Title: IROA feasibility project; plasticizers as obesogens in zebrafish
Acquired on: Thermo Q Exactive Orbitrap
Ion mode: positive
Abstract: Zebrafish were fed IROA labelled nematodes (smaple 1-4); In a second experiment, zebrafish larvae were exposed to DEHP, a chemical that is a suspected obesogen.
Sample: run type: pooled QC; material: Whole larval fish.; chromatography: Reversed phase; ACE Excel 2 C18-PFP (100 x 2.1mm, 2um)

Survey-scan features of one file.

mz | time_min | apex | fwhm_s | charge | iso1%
189.019 | 2.21 | 1.8e5 | 3 | - | -
107.003 | 2.21 | 1.3e5 | 3 | - | -
125.043 | 2.21 | 3.2e5 | 4 | - | -
313.061 | 2.21 | 5.6e4 | 4 | - | -
333.031 | 2.21 | 5.4e4 | 5 | - | -
75.026 | 2.21 | 4.9e4 | 3 | - | -
99.995 | 2.21 | 1.5e5 | 3 | - | -
189.035 | 2.21 | 1.1e5 | 2 | - | -
193.019 | 2.21 | 1.1e5 | 4 | - | -
88.026 | 2.21 | 9.3e4 | 4 | - | -
224.999 | 2.21 | 4.5e4 | 3 | - | -
303.001 | 2.22 | 1.2e5 | 2 | - | -
287.009 | 2.22 | 1.1e5 | 3 | - | -
215.016 | 2.22 | 5.8e4 | 7 | - | -
162.534 | 2.22 | 1.3e5 | 2 | - | -
405.073 | 2.22 | 1.5e5 | 2 | - | -
102.016 | 2.22 | 9.1e4 | 2 | - | -
163.027 | 2.22 | 8.0e4 | 4 | - | -
283.034 | 2.23 | 2.7e5 | 4 | - | -
192.023 | 2.23 | 8.4e4 | 5 | - | -
102.512 | 2.23 | 7.8e4 | 2 | - | -
271.040 | 2.23 | 4.2e4 | 2 | - | -
130.984 | 2.23 | 3.5e4 | 2 | - | -
168.105 | 2.23 | 6.3e4 | 4 | - | -
275.054 | 2.23 | 3.5e4 | 2 | - | -
84.081 | 2.24 | 8.2e4 | 5 | - | -
321.007 | 2.24 | 6.7e4 | 3 | - | -
112.516 | 2.24 | 2.4e5 | 3 | - | -
208.995 | 2.24 | 1.1e5 | 3 | - | -
109.500 | 2.24 | 7.8e4 | 3 | - | -
122.529 | 2.24 | 6.8e4 | 4 | - | -
111.521 | 2.24 | 5.7e4 | 2 | - | -
293.064 | 2.24 | 9.3e4 | 4 | - | -
250.988 | 2.24 | 8.7e4 | 4 | - | -
223.974 | 2.24 | 7.1e4 | 3 | - | -
100.009 | 2.24 | 6.5e4 | 2 | - | -
184.974 | 2.24 | 5.9e4 | 3 | - | -
213.017 | 2.24 | 4.6e4 | 3 | - | -
113.034 | 2.24 | 4.1e4 | 164 | - | -
216.985 | 2.25 | 1.7e5 | 4 | - | -
226.001 | 2.25 | 1.7e5 | 4 | - | -
221.965 | 2.25 | 8.9e4 | 3 | - | -
224.972 | 2.25 | 6.9e4 | 3 | - | -
165.016 | 2.25 | 5.1e4 | 2 | - | -
112.018 | 2.25 | 4.5e4 | 2 | - | -
141.038 | 2.25 | 3.8e4 | 1 | - | -
208.003 | 2.25 | 9.2e4 | 3 | - | -
151.026 | 2.25 | 7.1e4 | 1 | - | -
120.522 | 2.25 | 6.9e4 | 2 | - | -
120.026 | 2.25 | 6.0e4 | 2 | - | -
102.015 | 2.25 | 5.6e4 | 1 | - | -
105.143 | 2.25 | 4.1e4 | 1 | - | -
110.550 | 2.25 | 4.0e4 | 3 | - | -
217.992 | 2.25 | 3.8e4 | 3 | - | -
114.066 | 2.25 | 3.3e4 | 87 | - | -
108.016 | 2.25 | 2.7e5 | 3 | - | -
202.985 | 2.25 | 1.2e5 | 4 | - | -
185.022 | 2.25 | 8.6e4 | 2 | - | -
138.058 | 2.25 | 7.4e4 | 17 | - | -
220.976 | 2.25 | 7.1e4 | 2 | - | -
131.032 | 2.25 | 7.0e4 | 3 | - | -
102.531 | 2.25 | 6.4e4 | 2 | - | -
99.513 | 2.25 | 4.3e4 | 3 | - | -
258.971 | 2.26 | 5.4e4 | 3 | - | -
97.991 | 2.26 | 5.0e4 | 150 | - | -
114.055 | 2.26 | 4.1e4 | 237 | - | -
101.008 | 2.26 | 3.2e4 | 2 | - | -
118.506 | 2.26 | 5.6e4 | 4 | - | -
110.489 | 2.26 | 4.4e4 | 2 | - | -
212.943 | 2.26 | 3.9e4 | 4 | - | -
227.996 | 2.26 | 3.6e4 | 2 | - | -
210.061 | 2.26 | 3.6e4 | 11 | - | -
225.010 | 2.26 | 6.0e4 | 3 | - | -
115.050 | 2.26 | 3.3e4 | 15 | - | -
138.995 | 2.27 | 8.0e4 | 4 | - | -
79.520 | 2.27 | 7.3e4 | 2 | - | -
91.524 | 2.27 | 4.5e4 | 2 | - | -
101.034 | 2.27 | 3.3e4 | 3 | - | -
98.512 | 2.28 | 3.2e4 | 15 | - | -
145.513 | 2.29 | 3.7e4 | 15 | - | -
90.502 | 2.30 | 3.7e4 | 2 | - | -
79.520 | 2.30 | 9.9e4 | 11 | - | -
82.022 | 2.30 | 3.2e4 | 2 | - | -
102.536 | 2.31 | 4.2e4 | 15 | - | -
90.548 | 2.31 | 4.1e4 | 10 | - | -
90.550 | 2.31 | 3.2e4 | 3 | - | -
82.537 | 2.32 | 7.2e4 | 91 | - | -
105.009 | 2.32 | 6.7e4 | 5 | - | -
148.039 | 2.33 | 4.9e4 | 218 | - | -
92.522 | 2.33 | 1.7e5 | 16 | - | -
193.989 | 2.35 | 4.8e4 | 247 | - | -
76.039 | 2.37 | 4.8e4 | 15 | - | -
120.077 | 2.37 | 4.4e4 | 138 | - | -
103.050 | 2.38 | 7.2e4 | 325 | - | -
90.504 | 2.41 | 3.9e4 | 13 | - | -
146.029 | 2.43 | 3.2e4 | 8 | - | -
126.027 | 2.43 | 4.4e4 | 14 | - | -
91.524 | 2.46 | 5.9e4 | 16 | - | -
120.024 | 2.47 | 1.6e5 | 263 | - | -
90.977 | 2.48 | 9.4e4 | 19 | - | -
164.147 | 2.48 | 1.1e5 | 3 | - | -
154.967 | 2.48 | 4.0e4 | 254 | - | -
95.153 | 2.48 | 1.4e5 | 3 | - | -
88.076 | 2.48 | 1.2e5 | 25 | - | -
76.039 | 2.49 | 4.0e4 | 3 | - | -
130.008 | 2.49 | 1.4e5 | 237 | - | -
140.152 | 2.50 | 2.0e5 | 4 | - | -
110.009 | 2.50 | 1.8e5 | 212 | - | -
144.992 | 2.50 | 8.8e4 | 276 | - | -
169.976 | 2.50 | 6.9e4 | 213 | - | -
81.014 | 2.50 | 6.1e4 | 53 | - | -
100.932 | 2.50 | 3.6e4 | 219 | - | -
144.168 | 2.50 | 1.2e5 | 4 | - | -
79.520 | 2.50 | 1.0e5 | 2 | - | -
143.959 | 2.50 | 9.2e4 | 221 | - | -
274.122 | 2.50 | 4.8e4 | 5 | - | -
118.984 | 2.50 | 4.4e4 | 8 | - | -
142.989 | 2.50 | 3.2e4 | 23 | - | -
139.964 | 2.51 | 1.4e5 | 222 | - | -
114.971 | 2.51 | 4.6e4 | 211 | - | -
139.119 | 2.52 | 1.5e5 | 4 | - | -
154.083 | 2.52 | 1.0e5 | 3 | - | -
226.974 | 2.52 | 3.9e4 | 218 | - | -
97.968 | 2.52 | 3.6e4 | 224 | - | -
160.104 | 2.52 | 2.8e5 | 4 | - | -
82.026 | 2.52 | 9.2e4 | 151 | - | -
90.110 | 2.52 | 7.5e4 | 3 | - | -
136.115 | 2.52 | 6.2e4 | 4 | - | -
145.954 | 2.52 | 4.1e4 | 216 | - | -
102.013 | 2.52 | 3.6e4 | 7 | - | -
222.074 | 2.52 | 5.1e4 | 4 | - | -
87.100 | 2.53 | 6.1e4 | 4 | - | -
134.106 | 2.54 | 5.6e4 | 4 | - | -
133.099 | 2.54 | 4.7e4 | 4 | - | -
101.034 | 2.54 | 3.7e4 | 50 | - | -
140.126 | 2.54 | 2.0e5 | 4 | - | -
140.961 | 2.54 | 4.6e4 | 216 | - | -
76.039 | 2.55 | 4.8e4 | 116 | - | -
138.167 | 2.56 | 6.5e4 | 1 | - | -
92.522 | 2.57 | 1.5e5 | 64 | - | -
90.548 | 2.57 | 3.8e4 | 9 | - | -
90.504 | 2.58 | 3.9e4 | 21 | - | -
90.976 | 2.60 | 9.0e4 | 138 | - | -
90.548 | 2.61 | 3.3e4 | 11 | - | -
88.076 | 2.66 | 1.0e5 | 2 | - | -
172.977 | 2.67 | 5.1e4 | 236 | - | -
88.076 | 2.68 | 1.1e5 | 1 | - | -
88.076 | 2.72 | 1.0e5 | 4 | - | -
127.989 | 2.72 | 5.5e4 | 231 | - | -
97.534 | 2.77 | 3.8e4 | 29 | - | -
90.548 | 2.77 | 3.4e4 | 39 | - | -
180.990 | 2.77 | 8.6e4 | 244 | - | -
88.076 | 2.86 | 1.0e5 | 10 | - | -
139.050 | 2.87 | 1.1e5 | 4 | 1 | 9
121.040 | 2.87 | 3.5e4 | 3 | - | -
148.019 | 2.88 | 7.5e4 | 238 | - | -
102.535 | 2.98 | 3.5e4 | 31 | - | -
88.076 | 3.07 | 1.0e5 | 13 | - | -
279.147 | 3.14 | 4.4e4 | 6 | - | -
130.017 | 3.17 | 6.7e4 | 211 | - | -
88.076 | 3.19 | 1.0e5 | 7 | - | -
88.076 | 3.36 | 1.0e5 | 21 | - | -
79.520 | 3.37 | 8.6e4 | 41 | - | -
129.979 | 3.37 | 6.3e4 | 277 | - | -
123.044 | 3.37 | 1.0e5 | 7 | - | -
210.083 | 3.38 | 2.3e5 | 4 | 1 | 5
187.098 | 3.38 | 2.1e5 | 5 | - | -
129.064 | 3.38 | 1.4e5 | 5 | - | -
272.053 | 3.38 | 8.3e4 | 5 | - | -
125.069 | 3.38 | 6.7e4 | 5 | - | -
153.064 | 3.38 | 5.6e4 | 5 | - | -
204.063 | 3.38 | 1.1e5 | 4 | 1 | 10
167.977 | 3.38 | 1.0e5 | 233 | - | -
147.044 | 3.38 | 3.4e4 | 5 | - | -
97.029 | 3.39 | 7.1e4 | 216 | - | -
108.536 | 3.39 | 3.9e4 | 11 | - | -
119.049 | 3.39 | 3.5e4 | 4 | - | -
266.032 | 3.40 | 3.3e4 | 5 | - | -
122.019 | 3.41 | 2.2e5 | 250 | - | -
142.962 | 3.42 | 5.8e4 | 218 | - | -
90.549 | 3.42 | 3.4e4 | 16 | - | -
157.973 | 3.48 | 9.1e4 | 216 | - | -
149.023 | 3.49 | 5.9e4 | 212 | - | -
129.020 | 3.60 | 5.3e4 | 209 | - | -
102.518 | 3.62 | 4.7e4 | 238 | - | -
88.076 | 3.66 | 1.0e5 | 4 | - | -
79.520 | 3.69 | 9.7e4 | 31 | - | -
102.535 | 3.69 | 4.4e4 | 5 | - | -
104.524 | 3.69 | 4.0e4 | 1 | - | -
93.016 | 3.69 | 3.2e4 | 1 | - | -
88.076 | 3.69 | 9.8e4 | 2 | - | -
92.522 | 3.72 | 1.4e5 | 87 | - | -
141.542 | 3.72 | 5.3e4 | 5 | - | -
104.523 | 3.72 | 4.3e4 | 1 | - | -
93.016 | 3.72 | 3.8e4 | 1 | - | -
121.028 | 3.72 | 3.4e4 | 5 | - | -
166.047 | 3.73 | 1.6e5 | 5 | 1 | 7
130.034 | 3.73 | 8.3e4 | 5 | - | -
88.076 | 3.75 | 9.9e4 | 5 | - | -
90.549 | 3.78 | 3.5e4 | 28 | - | -
88.525 | 3.79 | 1.0e5 | 232 | - | -
102.535 | 3.79 | 5.1e4 | 1 | - | -
104.523 | 3.79 | 4.8e4 | 1 | - | -
93.015 | 3.79 | 4.4e4 | 1 | - | -
88.076 | 3.83 | 1.0e5 | 2 | - | -
88.076 | 3.90 | 1.1e5 | 9 | - | -
98.984 | 3.95 | 2.8e5 | 324 | - | -
160.973 | 4.13 | 4.4e4 | 198 | - | -
99.044 | 4.15 | 6.9e4 | 6 | 1 | 5
139.037 | 4.15 | 4.0e4 | 5 | - | -
173.078 | 4.19 | 1.2e5 | 6 | 1 | 6
151.096 | 4.21 | 4.9e4 | 6 | - | -
92.010 | 4.24 | 3.5e4 | 210 | - | -
88.076 | 4.24 | 1.0e5 | 7 | - | -
88.076 | 4.26 | 1.0e5 | 11 | - | -
216.066 | 4.35 | 7.4e4 | 6 | 1 | 9
106.992 | 4.51 | 5.5e4 | 203 | - | -
79.520 | 4.54 | 8.4e4 | 52 | - | -
187.986 | 4.57 | 1.0e5 | 220 | - | -
148.976 | 4.61 | 3.1e5 | 215 | - | -
99.003 | 4.62 | 7.8e4 | 201 | - | -
145.000 | 4.69 | 5.3e4 | 213 | - | -
134.986 | 4.70 | 3.6e4 | 201 | - | -
88.076 | 4.71 | 1.0e5 | 4 | 1 | 3
186.980 | 4.77 | 9.5e4 | 240 | - | -
140.982 | 4.77 | 7.7e4 | 213 | - | -
151.994 | 4.77 | 3.2e4 | 143 | - | -
137.987 | 4.78 | 1.2e5 | 222 | - | -
79.520 | 4.78 | 7.9e4 | 2 | - | -
147.989 | 4.82 | 4.0e4 | 193 | - | -
165.982 | 4.83 | 3.3e4 | 238 | - | -
90.020 | 4.86 | 7.2e4 | 237 | - | -
118.942 | 4.90 | 3.9e4 | 190 | - | -
79.520 | 4.90 | 8.5e4 | 46 | - | -
97.008 | 4.92 | 4.3e4 | 199 | - | -
88.076 | 4.96 | 1.0e5 | 17 | - | -
190.002 | 4.96 | 5.4e4 | 184 | - | -
162.007 | 4.98 | 1.2e5 | 191 | - | -
140.995 | 5.00 | 3.8e4 | 218 | - | -
101.034 | 5.00 | 3.4e4 | 97 | - | -
105.003 | 5.02 | 5.5e4 | 194 | - | -
138.986 | 5.03 | 9.8e4 | 218 | - | -
200.972 | 5.04 | 6.5e4 | 205 | - | -
152.997 | 5.07 | 3.5e4 | 130 | - | -
154.941 | 5.08 | 4.2e4 | 212 | - | -
125.002 | 5.09 | 5.6e4 | 200 | - | -
120.966 | 5.09 | 3.5e4 | 208 | - | -
216.066 | 5.10 | 3.5e4 | 6 | - | -
161.969 | 5.12 | 9.3e4 | 217 | - | -
116.966 | 5.20 | 1.6e5 | 202 | - | -
90.977 | 5.20 | 8.9e4 | 25 | - | -
121.072 | 5.25 | 1.1e5 | 218 | - | -
88.076 | 5.28 | 9.7e4 | 25 | - | -
163.965 | 5.29 | 4.1e4 | 211 | - | -
166.986 | 5.30 | 7.9e4 | 130 | - | -
92.522 | 5.31 | 1.3e5 | 30 | - | -
146.029 | 5.32 | 5.7e4 | 189 | - | -
120.981 | 5.35 | 1.7e5 | 183 | - | -
143.054 | 5.35 | 3.7e4 | 137 | - | -
183.988 | 5.41 | 7.7e4 | 244 | - | -
126.998 | 5.41 | 5.0e4 | 200 | - | -
252.090 | 5.41 | 4.2e4 | 7 | - | -
82.537 | 5.58 | 7.2e4 | 8 | - | -
82.537 | 5.60 | 8.4e4 | 1 | - | -
90.977 | 5.63 | 8.4e4 | 8 | - | -
79.520 | 5.64 | 8.6e4 | 9 | - | -
104.045 | 5.65 | 4.2e4 | 277 | - | -
82.537 | 5.68 | 1.6e5 | 5 | - | -
126.027 | 5.69 | 5.4e4 | 169 | - | -
223.987 | 5.69 | 5.1e4 | 240 | - | -
150.014 | 5.71 | 1.4e5 | 272 | - | -
353.124 | 5.71 | 1.3e5 | 5 | 1 | 15
184.986 | 5.72 | 2.2e5 | 247 | - | -
227.113 | 5.72 | 6.4e4 | 5 | 1 | 6
176.013 | 5.73 | 3.7e4 | 238 | - | -
82.022 | 5.77 | 3.5e4 | 13 | - | -
129.052 | 5.79 | 3.4e4 | 37 | - | -
90.504 | 5.80 | 4.8e4 | 22 | - | -
79.520 | 5.83 | 8.7e4 | 16 | - | -
151.035 | 5.84 | 1.6e5 | 82 | - | -
211.002 | 5.84 | 5.9e4 | 44 | - | -
118.050 | 5.84 | 4.9e4 | 57 | - | -
134.045 | 5.86 | 1.3e5 | 46 | - | -
126.972 | 5.87 | 3.2e4 | 75 | - | -
83.022 | 5.89 | 2.2e5 | 4 | - | -
83.037 | 5.90 | 4.7e4 | 9 | - | -
90.976 | 5.92 | 9.0e4 | 118 | - | -
195.968 | 5.92 | 8.9e4 | 274 | - | -
172.956 | 5.92 | 4.9e4 | 104 | - | -
83.037 | 5.94 | 5.3e4 | 5 | - | -
88.076 | 5.97 | 1.0e5 | 24 | - | -
77.999 | 5.97 | 3.6e4 | 7 | - | -
90.504 | 5.98 | 5.0e4 | 2 | - | -
224.127 | 5.99 | 4.9e4 | 15 | - | -
83.536 | 6.00 | 6.9e4 | 17 | - | -
90.521 | 6.00 | 5.6e4 | 3 | - | -
83.037 | 6.01 | 4.7e4 | 2 | - | -
202.179 | 6.04 | 1.3e5 | 2 | 1 | 13
83.037 | 6.05 | 5.1e4 | 3 | - | -
83.536 | 6.06 | 7.5e4 | 3 | - | -
104.034 | 6.06 | 3.2e4 | 260 | - | -
79.520 | 6.06 | 8.4e4 | 16 | - | -
157.083 | 6.08 | 1.4e5 | 3 | 1 | 6
70.514 | 6.08 | 3.4e4 | 5 | - | -
122.547 | 6.09 | 1.2e5 | 1 | - | -
90.503 | 6.09 | 6.0e4 | 16 | - | -
83.536 | 6.10 | 7.7e4 | 3 | - | -
83.022 | 6.12 | 1.1e5 | 12 | - | -
83.037 | 6.12 | 6.8e4 | 2 | - | -
83.536 | 6.14 | 7.1e4 | 2 | - | -
81.014 | 6.14 | 5.4e4 | 16 | - | -
302.115 | 6.15 | 8.3e4 | 2 | 1 | 10
73.532 | 6.17 | 3.5e4 | 20 | - | -
131.974 | 6.18 | 6.3e4 | 68 | - | -
85.076 | 6.20 | 6.5e4 | 14 | - | -
83.037 | 6.20 | 6.1e4 | 5 | - | -
96.526 | 6.20 | 3.9e4 | 34 | - | -
87.004 | 6.21 | 4.2e4 | 16 | - | -
70.514 | 6.22 | 3.7e4 | 9 | - | -
88.521 | 6.23 | 6.3e4 | 151 | - | -
90.550 | 6.23 | 5.5e4 | 3 | - | -
102.055 | 6.24 | 7.7e4 | 71 | - | -
83.536 | 6.25 | 9.8e4 | 12 | - | -
129.066 | 6.25 | 8.8e4 | 56 | - | -
77.999 | 6.25 | 5.6e4 | 18 | - | -
156.138 | 6.25 | 5.2e4 | 3 | - | -
87.092 | 6.25 | 5.1e4 | 21 | - | -
131.081 | 6.25 | 2.7e5 | 50 | - | -
116.070 | 6.25 | 7.8e4 | 87 | - | -
88.039 | 6.26 | 4.1e4 | 65 | - | -
367.139 | 6.26 | 2.6e5 | 2 | 1 | 18
158.003 | 6.26 | 1.9e5 | 276 | - | -
186.956 | 6.26 | 1.2e5 | 95 | - | -
75.055 | 6.26 | 5.8e4 | 64 | - | -
108.518 | 6.26 | 5.1e4 | 9 | - | -
163.997 | 6.26 | 4.4e4 | 71 | - | -
345.158 | 6.27 | 2.1e5 | 2 | 1 | 19
241.128 | 6.27 | 1.5e5 | 2 | 1 | 11
173.103 | 6.27 | 1.4e5 | 3 | - | -
173.084 | 6.27 | 9.6e4 | 2 | 2 | 27
113.069 | 6.27 | 8.0e4 | 3 | - | -
79.520 | 6.27 | 7.8e4 | 2 | - | -
133.097 | 6.27 | 4.9e4 | 49 | - | -
107.049 | 6.27 | 4.4e4 | 3 | - | -
99.557 | 6.27 | 3.8e4 | 4 | - | -
155.079 | 6.27 | 3.1e5 | 3 | 1 | 3
113.963 | 6.27 | 3.0e5 | 113 | - | -
125.097 | 6.27 | 2.9e5 | 3 | - | -
137.069 | 6.27 | 1.9e5 | 3 | - | -
84.064 | 6.27 | 1.4e5 | 3 | - | -
131.049 | 6.27 | 1.0e5 | 3 | - | -
256.058 | 6.27 | 1.0e5 | 3 | - | -
167.083 | 6.27 | 8.5e4 | 3 | - | -
97.074 | 6.27 | 4.7e4 | 3 | - | -
103.131 | 6.27 | 3.9e4 | 14 | - | -
121.971 | 6.27 | 3.2e4 | 62 | - | -
194.088 | 6.27 | 3.0e5 | 3 | - | -
109.074 | 6.27 | 2.6e5 | 3 | - | -
149.059 | 6.27 | 1.3e5 | 3 | 1 | 8
188.068 | 6.27 | 1.3e5 | 2 | - | -
170.100 | 6.27 | 7.6e4 | 3 | - | -
76.039 | 6.27 | 5.6e4 | 129 | - | -
250.038 | 6.27 | 4.2e4 | 3 | - | -
86.060 | 6.27 | 3.2e4 | 61 | - | -
89.507 | 6.28 | 1.0e5 | 18 | - | -
103.054 | 6.28 | 7.9e4 | 3 | - | -
108.536 | 6.28 | 7.4e4 | 3 | - | -
161.003 | 6.28 | 6.5e4 | 70 | - | -
216.070 | 6.28 | 4.1e4 | 2 | - | -
99.526 | 6.28 | 3.6e4 | 5 | - | -
257.147 | 6.28 | 3.4e4 | 4 | - | -
99.505 | 6.28 | 3.4e4 | 9 | - | -
177.957 | 6.28 | 7.9e4 | 79 | - | -
202.179 | 6.28 | 6.0e4 | 7 | - | -
104.070 | 6.28 | 3.8e4 | 277 | - | -
164.994 | 6.29 | 7.2e4 | 74 | - | -
100.529 | 6.29 | 5.4e4 | 12 | - | -
122.547 | 6.29 | 1.8e5 | 1 | - | -
79.520 | 6.29 | 7.9e4 | 36 | - | -
77.999 | 6.29 | 6.1e4 | 6 | - | -
162.002 | 6.29 | 5.9e4 | 69 | - | -
109.022 | 6.29 | 4.1e4 | 4 | - | -
83.037 | 6.32 | 6.4e4 | 1 | - | -
143.040 | 6.33 | 1.4e5 | 109 | - | -
90.550 | 6.33 | 4.9e4 | 5 | - | -
173.078 | 6.33 | 3.4e4 | 10 | - | -
122.547 | 6.35 | 1.6e5 | 1 | - | -
83.037 | 6.35 | 6.9e4 | 7 | - | -
110.522 | 6.35 | 3.8e4 | 4 | - | -
83.537 | 6.36 | 5.2e4 | 3 | - | -
255.071 | 6.38 | 7.1e4 | 2 | 1 | 14
133.032 | 6.38 | 5.7e4 | 2 | - | -
70.514 | 6.39 | 3.7e4 | 7 | - | -
83.536 | 6.41 | 8.9e4 | 1 | - | -
81.014 | 6.42 | 4.6e4 | 33 | - | -
70.514 | 6.42 | 3.4e4 | 4 | - | -
126.027 | 6.42 | 3.4e4 | 10 | - | -
128.950 | 6.43 | 3.3e4 | 35 | - | -
190.993 | 6.44 | 7.9e4 | 65 | - | -
90.521 | 6.44 | 8.0e4 | 10 | - | -
